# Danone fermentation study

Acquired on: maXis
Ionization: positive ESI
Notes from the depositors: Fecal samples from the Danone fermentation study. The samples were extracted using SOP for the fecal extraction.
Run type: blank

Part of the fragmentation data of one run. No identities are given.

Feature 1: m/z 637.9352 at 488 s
strong (>30%): 87.0424 637.9365
medium (5-30%): 229.1449 316.2076 175.1313 200.1193 261.1703 635.4510 635.1637 447.3146 81.0293 256.1345 345.2047 372.2456 636.2098 77.0611 117.0898 271.1444 284.7075 337.1088 228.2278 238.1453

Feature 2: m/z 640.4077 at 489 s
strong (>30%): 640.4109
medium (5-30%): 638.4302 87.0438 637.9398 200.1194 337.1060
weak (<5%): 81.0298 638.5941 203.1253 617.4023 297.0825 117.0898 177.1162 283.2642 89.0628 145.0875 417.2361 229.1449 312.0866 82.0316 215.0252 311.2948

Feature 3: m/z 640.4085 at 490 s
strong (>30%): 640.4114
medium (5-30%): 87.0438 638.4397 637.9307 258.1663 200.1205
weak (<5%): 617.9215 337.1055 417.2585 545.3727 145.0871 229.1499 476.2803 475.3000 261.1799 638.6110 353.7242 279.1822 177.1195 201.1261 274.1916 166.1290

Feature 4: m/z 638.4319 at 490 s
strong (>30%): 87.0434 638.4351
medium (5-30%): 203.1245 617.3954 635.4625 635.3900 287.7055 261.1659 618.4089 341.2007 316.2057 636.4614 229.1489 617.9191 140.0796 319.2076 145.0895 284.8831 124.0895 204.1257 360.1937 88.0374

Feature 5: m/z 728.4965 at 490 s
strong (>30%): 728.4969
medium (5-30%): 726.0184 725.8307 724.6011 726.5164 117.0892 175.1301 725.6061 233.1758 87.0408 101.0944 725.4998 99.0806 157.1188 726.1597 337.0983
weak (<5%): 331.2223 717.5238 291.2090 204.1474 722.1900 133.0803

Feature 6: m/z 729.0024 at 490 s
strong (>30%): 729.0021
medium (5-30%): 726.5188 175.1341 726.0233 725.4989 727.0305 215.1490 117.0887 186.1234 725.8204 233.1793 273.1865
weak (<5%): 87.0420 81.0294 224.1712 184.0757 291.2154 118.0921 725.6114 726.8463 358.2660 302.2027

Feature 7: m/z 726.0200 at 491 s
strong (>30%): 726.0228 723.6030 117.0901
medium (5-30%): 233.1736 186.1252 175.1303 87.0414 302.2080 371.2358 447.2935 723.5410 365.1463 204.1536 467.3059 115.0761 724.0731 337.1045 101.0940 717.4736 718.1902 367.2676 176.1398

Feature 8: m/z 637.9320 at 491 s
strong (>30%): 87.0430 637.9310
medium (5-30%): 635.9607 258.1650 203.1263 591.3696 229.1406 200.1198 337.1033 533.3317 618.4092 204.1265 311.3006 283.2641 342.8233 255.1644 164.9177 509.8466 590.9677 561.4869 285.8503 316.7031

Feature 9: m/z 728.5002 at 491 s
strong (>30%): 728.4987
medium (5-30%): 117.0894 726.0155 726.5210 186.1247 175.1354 215.1480 725.8241
weak (<5%): 302.2117 726.1778 717.5078 337.1107 273.1885 157.1218 233.1755 313.2029 365.1348 725.4972 244.1673 302.7101 718.0150 87.0438

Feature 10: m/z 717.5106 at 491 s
strong (>30%): 117.0904 175.1333 186.1249 233.1708
medium (5-30%): 331.2206 81.0286 273.1830 302.7091 215.1392 302.2023 505.3320 131.0388 545.3749 244.1632 467.3232 680.4544 621.4247 525.3658 99.0748 262.2028 118.0953 303.2139

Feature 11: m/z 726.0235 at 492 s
strong (>30%): 117.0898 726.0228 175.1329 723.5999 233.1785 389.2547
medium (5-30%): 302.2091 187.1274 99.0785 429.2959 640.4182 365.1375 135.0997 717.5056 685.4456 337.1058 81.0693 273.1863 640.9150 488.3274 81.0309 214.1373

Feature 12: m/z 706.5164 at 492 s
strong (>30%): 117.0912 365.1292 175.1334 233.1752 704.6393 703.6373 366.1390
medium (5-30%): 204.1576 349.2625 176.1321 291.2133 337.1038 621.4055 108.0869 160.1452 234.1767 367.1428 257.1479 341.9588 353.0751 523.3732 569.4520

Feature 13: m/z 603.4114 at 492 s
strong (>30%): 603.4082
medium (5-30%): 600.9343 601.4648 322.2346 203.0254 541.0304 316.2081 215.1390 557.5750 582.3807 206.1373 359.1963 157.1212
weak (<5%): 559.4150 568.3972 87.0456 217.1186 354.2384 337.1086 327.1777 446.2717 185.1053

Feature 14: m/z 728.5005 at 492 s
strong (>30%): 728.4991
medium (5-30%): 726.0196 117.0895 726.5204 725.5004 244.1664 175.1310 725.8348
weak (<5%): 233.1742 186.1284 273.1856 717.5132 317.9006 360.2525 81.0307 331.2289 215.1376 726.1661 726.8212 99.0796 108.0858 337.1072

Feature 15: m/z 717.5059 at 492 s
strong (>30%): 117.0913 175.1315 244.1683
medium (5-30%): 233.1731 215.1445 186.1258 115.0746 159.1358 487.3217 313.2025 438.7925 99.0748 273.1867 545.3660 101.0917 118.0973 204.0679 81.0295 522.3668 87.0411 291.2303 612.4225

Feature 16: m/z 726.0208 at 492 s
strong (>30%): 726.0209 117.0894 175.1317 233.1727
medium (5-30%): 337.0990 723.6091 724.1703 81.0300 204.1530 273.1862 115.0717 723.5532 215.1453 137.1054 186.1231 101.0962 244.1661 685.4434 302.2072 679.4589 311.2266 349.2658

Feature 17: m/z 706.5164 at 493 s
strong (>30%): 365.1367 117.0909 233.1725 175.1326 703.6278 204.1546
medium (5-30%): 704.6401 366.1311 115.0739 99.0846 291.2138 137.1098 118.0937 146.1096 157.1160 108.0869 247.1244 145.9125 282.1692 703.5737 87.0428 704.9656

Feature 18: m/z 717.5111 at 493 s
strong (>30%): 117.0901 175.1332 186.1235 244.1674 215.1436
medium (5-30%): 233.1745 101.0954 81.0299 291.2144 115.0742 99.0777 429.2724 302.2143 157.1008 176.1380 267.1711 118.0957 273.1886 331.2171 389.2719 679.4578 621.4149

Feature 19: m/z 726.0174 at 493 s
strong (>30%): 117.0916 726.0172 175.1330 722.5833 723.5982 233.1729
medium (5-30%): 723.5403 302.2060 115.0798 108.0861 291.2150 313.1966 337.1086 718.5199 723.2968 166.1318 685.4393 273.2129 351.3036 608.6189 621.4280 447.2906

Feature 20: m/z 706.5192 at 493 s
strong (>30%): 365.1351 117.0888 233.1756 175.1316 703.6339
medium (5-30%): 176.1368 262.1927 704.6354 366.1455 367.1333 99.0817 137.1047 291.2163 365.0714 115.0726 337.1095 118.0857 144.9154 427.1281 483.3706 258.9129 329.1961

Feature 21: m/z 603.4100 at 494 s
strong (>30%): 603.4010
medium (5-30%): 365.1293 269.0729 215.1638 265.0424 264.1894 600.4683 467.2233 293.7036 427.8933 180.9864 600.9338 81.0309 362.7860 299.8998 366.1749 366.1327 589.1252 601.2019 601.5303 99.0798 233.1474

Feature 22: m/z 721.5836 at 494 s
strong (>30%): 721.5850 117.0896 175.1324 186.1215
medium (5-30%): 233.1695 244.1643 291.2147 234.1770 176.1340 81.0304 135.1010 389.2494 306.2071 157.1199 621.4271 305.8698 88.0466 216.1452 204.1508 115.0734 185.9774 215.1451

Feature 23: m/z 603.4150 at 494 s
strong (>30%): 603.4070
medium (5-30%): 365.1365 99.0781 601.5439 87.0410 152.1567 501.3523 157.1212 261.1128 352.2510 519.6334 200.1213 175.1311 533.3281 123.0791 293.1365 353.7811 197.0564 487.1253 561.9787 273.1281 331.2010

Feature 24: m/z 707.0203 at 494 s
strong (>30%): 365.1380 117.0905 233.1768 175.1303
medium (5-30%): 146.1119 349.2546 291.2201 366.1390 204.1557 118.0928 262.1899 291.7226 703.6169 704.6396 298.9865 176.1301 157.1221 137.0938 97.0660 251.1862 309.2179 367.1473

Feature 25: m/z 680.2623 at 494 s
strong (>30%): 365.1360 337.1046 366.1389
medium (5-30%): 338.1060 677.4163
weak (<5%): 381.3807 115.0705 678.4133 645.6314 336.9819 365.0727 367.1740 200.0013 510.9935 163.9072 490.3673 292.2132 664.4706 365.2877 537.0251 649.9952 117.1366

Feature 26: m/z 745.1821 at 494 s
strong (>30%): 745.1868
medium (5-30%): 81.0295 267.1793 738.5035 447.2961 742.5056 505.3371 737.5116 175.1317 494.2138 496.3134 583.3974 486.2242 641.9217 722.1129 108.0803 476.8238 496.8441 743.5350 302.2124 306.2001 437.7664

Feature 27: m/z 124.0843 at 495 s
strong (>30%): 124.0861
weak (<5%): 84.0430

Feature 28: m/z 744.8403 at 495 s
strong (>30%): 743.1915 87.0431 117.0893 323.9059 233.1617 306.1799 320.8399 317.8898 263.9890 467.3019 563.3954 325.2250 337.1052 495.3334 273.1834 287.1901 304.2180 448.7313 742.8929 163.1091 737.5117 641.3414

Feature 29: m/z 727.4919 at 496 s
strong (>30%): 727.4919 117.0888 175.1365
medium (5-30%): 621.4150 725.5156 233.1767 725.0123 685.4332 101.0929 505.3230 525.8645 99.0805 563.3687 118.0942 108.1380 87.0424 214.1397 234.1807 447.2915 157.1172 186.1237 725.8315

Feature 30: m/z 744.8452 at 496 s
strong (>30%): 744.8467 117.0901
medium (5-30%): 233.1767 99.0819 175.1355 87.0455 621.4152 741.8809 742.8553 554.3724 742.5059 215.1125 380.2366 485.3387 468.3126 505.3354 563.3867 306.2102 409.2546 215.1434 197.1473 293.1874

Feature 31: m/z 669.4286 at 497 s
strong (>30%): 669.4322 666.9539
medium (5-30%): 667.4544 87.0430 261.1646
weak (<5%): 337.1009 203.1257 311.2957 200.1232 81.0311 229.1418 99.0798 545.3713 646.9230 666.7611 316.2162 319.2248 665.1348 667.4009 80.0571 666.1765 290.1867

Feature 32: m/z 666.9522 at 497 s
strong (>30%): 666.9504 87.0435 203.1358
medium (5-30%): 664.4451 664.9681 81.0303 117.0895 258.1675 664.4872 115.0722 658.3757 399.2341 665.4344 377.2562 567.3864 217.1084 287.1847 580.9796 252.9532 316.2082 99.0780 233.1652

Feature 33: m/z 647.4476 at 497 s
strong (>30%): 337.1036
medium (5-30%): 175.1327 87.0429 338.1006
weak (<5%): 644.5264 88.0456 140.0659 230.8922 317.2113 335.2076 206.9191 90.9760 625.4554 348.7766 481.2521 282.2814 626.9210 117.0752 368.8564 442.8203 117.0902 337.0018

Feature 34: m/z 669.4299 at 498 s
strong (>30%): 669.4308 87.0430
medium (5-30%): 667.4581 666.9516 200.1200 203.1272 258.1616
weak (<5%): 81.0302 229.1451 287.1902 316.7161 117.0889 115.0733 646.4272 261.1717 145.0880 316.2023 666.7814 284.1651 311.2924 574.3636 90.9851

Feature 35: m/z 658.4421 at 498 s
strong (>30%): 87.0428 200.1247
medium (5-30%): 81.0291 117.0903 145.0850 233.1702 229.1490 319.2103 475.2788 172.0695 195.0409 137.1049 76.0731 267.1241 267.1706 300.1689 643.0150 90.9867 354.9989 387.2480 458.2852 594.7751

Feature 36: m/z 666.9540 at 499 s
strong (>30%): 87.0425 666.9501
medium (5-30%): 117.0913 664.4879 664.9790 200.1232 287.1795 81.0300 261.1747 203.1286 313.2007 646.4317 566.7627 311.3055 588.5120 229.1362 466.8267 664.4214 190.9004 345.0534 646.9207 204.1545

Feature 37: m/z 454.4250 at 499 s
strong (>30%): 436.4119 454.4287 270.3132
medium (5-30%): 452.5153 184.1325 166.1219 437.4094 271.3242 413.2587 438.4220 437.3678 138.1256 452.4116 390.8863 293.9251 372.7838 408.4156 268.2924 117.9532 122.1040 230.1189 184.8841

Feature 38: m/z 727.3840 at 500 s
strong (>30%): 337.1042
medium (5-30%): 338.1074 117.0912 175.1315 233.1748 273.1930
weak (<5%): 505.3309 115.0743 108.0847 215.1493 725.4975 725.8313 99.0783 101.0968 166.1264 81.0291 297.7057 724.5870 279.1967 339.1049 685.4454 563.3693

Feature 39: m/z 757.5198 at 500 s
strong (>30%): 757.5206
medium (5-30%): 365.1386 755.0453 755.5473 366.1373 117.0895 184.0743 175.1325
weak (<5%): 679.4639 186.1220 233.1779 746.5355 337.1058 413.2608 115.0726 245.1672 664.6429 728.9999 734.0036 185.1131 311.6745 216.1506

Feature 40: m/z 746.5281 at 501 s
strong (>30%): 744.8452 117.0898 175.1321
medium (5-30%): 215.1445 186.1206 744.1807 743.1856 743.5192 244.1694 273.1882 737.4951 81.0293 438.2845 743.8599 744.5200 447.2932 157.1247 291.2216 119.0947 744.4711 732.8295 409.2609

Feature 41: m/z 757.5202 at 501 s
strong (>30%): 757.5181
medium (5-30%): 755.0446 755.5469 365.1349 331.2108
weak (<5%): 429.2809 117.0893 175.1305 313.2065 366.1338 273.7056 184.0681 447.2964 712.9563 564.9094 751.1315 662.6417 755.6080 215.1363 233.1769 431.3563 433.9433

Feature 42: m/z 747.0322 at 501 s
strong (>30%): 745.1750 744.8416 745.5144 117.0888
medium (5-30%): 186.1255 175.1318 244.1644 744.4885 215.1453 743.8630 101.0990 743.5301 744.1720 273.1895 233.1735 737.4962 81.0313 447.2890 176.1343 115.0748 302.2090 371.2424

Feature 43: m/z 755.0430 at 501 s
strong (>30%): 755.0414 365.1304 117.0888 175.1300 244.1639 273.1904
medium (5-30%): 215.1451 337.1050 233.1745 366.1329 413.2684 99.0786 204.1509 302.2042 234.1861 746.1557 260.0199 751.7426 465.3524 752.5744 291.2240 387.2995

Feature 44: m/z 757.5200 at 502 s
strong (>30%): 757.5215
medium (5-30%): 755.0428 755.5421 365.1407 175.1315
weak (<5%): 302.2061 215.1438 233.1727 746.5144 755.4794 273.1876 99.0813 117.0913 746.5463 740.5134 115.0714 331.2308 225.1048 244.1600 274.1903 360.2510 591.9244

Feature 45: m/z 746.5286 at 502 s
strong (>30%): 744.8448 117.0914 273.1877 175.1341
medium (5-30%): 186.1244 233.1749 215.1443 746.5302 81.0281 744.5151 99.0777 744.1848 603.4150 743.1844 743.5233 743.8635 737.5038 244.1660 291.2154 563.3740 101.0940 621.4103

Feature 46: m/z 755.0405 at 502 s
strong (>30%): 117.0910 755.0455 365.1348
medium (5-30%): 233.1744 244.1635 389.2507 366.1375 186.1257 273.1699 747.0518 81.0280 752.5343 291.2151 99.0767 360.2603 367.0195 487.3292 159.1390 387.2388 744.5578 747.5341 337.1067

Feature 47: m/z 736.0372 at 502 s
strong (>30%): 117.0901 175.1322 233.1738
medium (5-30%): 337.1073 157.1197 467.3026 267.1696 389.2444 273.1927 291.2168 146.1138 325.2227 87.0424 525.3552 184.8929 247.8272 438.2865 523.3777 402.9486 176.1404 496.3295 407.2920

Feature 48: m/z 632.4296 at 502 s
strong (>30%): 632.4333
medium (5-30%): 629.9427 99.0790 157.1221 630.4481 117.0868 206.1369 429.2836 358.9756 137.0906 593.6094
weak (<5%): 87.0318 372.1089 264.1810 515.3151 205.1399 470.8836 374.2366 430.1085 371.1104 611.8773 619.6619

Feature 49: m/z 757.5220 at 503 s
strong (>30%): 757.5176
medium (5-30%): 755.0389 755.5410 117.0907 175.1325
weak (<5%): 747.0256 233.1747 186.1235 746.5200 215.1451 447.2980 115.0747 291.2142 365.1313 99.0797 388.2381 157.1042 366.1346 331.2302 747.5400 331.7401 755.3984

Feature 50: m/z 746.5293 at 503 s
strong (>30%): 744.8484 117.0896 175.1311
medium (5-30%): 244.1647 186.1233 273.1853 215.1454 744.4979 115.0742 743.5385 331.2124 505.3278 744.1627 81.0294 621.4225 743.1974 745.0239 467.3159 325.8837 583.3846 429.2769 291.2108

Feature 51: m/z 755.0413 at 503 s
strong (>30%): 755.0411 117.0912 175.1324 365.1389
medium (5-30%): 244.1688 366.1309 389.2480 747.0344 273.1862 186.1249 233.1827 398.2789 331.2347 337.0975 302.1110 311.1822 679.4570 721.5761 447.2817 737.5355 357.7845 720.8690

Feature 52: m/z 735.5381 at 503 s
strong (>30%): 117.0897 175.1328 233.1743 99.0798
medium (5-30%): 325.2191 525.3552 733.5358 291.2160 228.8181 176.1396 101.0954 157.1213 429.2871 523.3934 583.3864 267.1821 305.8772 438.2853 467.3043 118.0984 133.0826 365.1433

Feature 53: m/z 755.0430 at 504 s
strong (>30%): 755.0387 117.0892 175.1290 365.1374
medium (5-30%): 215.1458 302.2066 291.2163 244.1646 233.1765 752.5641 747.0336 101.0941 331.7309 255.1572 746.5141 87.0455 349.2545 753.5070 505.3289 184.0716 752.7608 414.2459

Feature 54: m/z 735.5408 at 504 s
strong (>30%): 233.1741 175.1317 733.5309 117.0909 99.0796 291.2122
medium (5-30%): 447.2924 621.4243 735.5356 115.0739 204.1528 369.2602 496.3328 495.8310 467.8053 349.2572 505.3267 563.3896 273.1871 465.3521 525.8571 679.4644

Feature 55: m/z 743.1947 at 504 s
strong (>30%): 117.0899
medium (5-30%): 175.1353 621.4161 233.1723 737.5220 389.2519 215.1463 438.7875 101.0954 99.0801 737.4894 740.8651 81.0280 736.2133 363.9175 349.2483 680.4405 429.2851 741.5449 679.4643 270.7089 273.1872

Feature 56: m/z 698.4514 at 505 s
strong (>30%): 698.4546 695.9783
medium (5-30%): 87.0452 696.4775 203.1237 258.1645 117.0913 337.1059 81.0302
weak (<5%): 264.9890 307.1892 415.1989 696.6569 200.1200 338.1046 213.1598 401.3494 599.7163 289.2118 341.2057 246.1664 279.2039

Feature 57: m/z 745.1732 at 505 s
strong (>30%): 745.1788 117.0913 215.1422
medium (5-30%): 233.1752 175.1327 743.5363 273.1866 737.5125 244.1672 563.3768 186.1217 743.1873 505.3418 389.2500 337.1019 429.2900 525.3477 81.0321 302.2047 679.4382 349.2517 176.1373

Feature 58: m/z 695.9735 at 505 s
strong (>30%): 695.9677 87.0434
medium (5-30%): 200.1209 694.0031 203.1299 337.1025 88.0470 693.4556 397.3201 332.2112 543.3860 101.0808 90.0593 145.1054 301.1942 510.3459 204.1322 260.8886 633.3518 694.3885 675.9292 81.0134

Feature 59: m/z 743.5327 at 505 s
strong (>30%): 175.1323 117.0882 215.1427 244.1676 447.2920 313.1990 233.1750 743.5270 679.4650 115.0713 621.4157
medium (5-30%): 389.2463 563.3691 505.3403 737.5016 267.1729 363.9236 438.2918 273.1851 525.8511 176.1335 87.0431

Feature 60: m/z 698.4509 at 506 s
strong (>30%): 698.4522
medium (5-30%): 696.4787 695.9775 87.0426
weak (<5%): 117.0883 203.1262 261.1682 200.1192 101.0945 229.1478 81.0292 258.1650 241.1036 142.9470 337.0862 338.1061 226.1174 655.4231 665.5986 286.8557 675.4324 646.4223
